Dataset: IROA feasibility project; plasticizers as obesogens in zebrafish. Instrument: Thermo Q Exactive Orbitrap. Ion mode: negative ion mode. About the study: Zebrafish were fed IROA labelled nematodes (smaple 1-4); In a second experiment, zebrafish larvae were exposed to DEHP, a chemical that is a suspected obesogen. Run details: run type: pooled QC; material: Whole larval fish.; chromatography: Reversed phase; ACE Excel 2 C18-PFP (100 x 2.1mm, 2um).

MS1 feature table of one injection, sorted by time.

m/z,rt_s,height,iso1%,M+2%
349.962,46,6.4e4,-,-
117.019,46,5.1e5,-,-
265.073,46,4.6e5,8,-
212.063,46,4.0e5,-,-
232.014,46,3.4e5,-,-
258.056,46,2.9e5,-,-
90.992,46,2.4e5,-,-
309.064,46,2.1e5,-,-
258.023,46,1.9e5,-,-
171.006,46,1.5e5,-,-
121.944,46,1.3e5,-,-
225.018,46,1.3e5,-,-
243.054,46,9.6e4,-,-
307.977,46,8.5e4,-,-
280.005,46,8.2e4,-,-
359.044,46,7.9e4,-,-
177.980,46,7.6e4,-,-
185.022,46,3.6e5,-,-
137.034,46,2.7e5,-,-
188.024,46,2.4e5,-,-
235.062,46,2.2e5,-,-
319.091,46,1.5e5,-,-
489.151,46,1.3e5,-,-
226.064,46,1.2e5,-,-
187.019,46,1.2e5,-,-
253.050,46,8.5e4,-,-
270.055,46,8.1e4,-,-
85.029,46,7.1e4,-,-
549.174,46,6.3e4,-,-
315.093,46,2.7e5,-,-
392.131,46,8.8e4,-,-
206.903,46,7.0e4,-,-
259.051,46,6.9e4,-,-
344.101,46,1.8e5,31,-
139.984,46,1.1e5,-,-
283.078,46,1.1e5,-,-
248.020,46,9.0e4,-,-
237.084,46,8.5e4,-,-
244.027,46,8.1e4,-,-
146.966,46,6.9e4,-,-
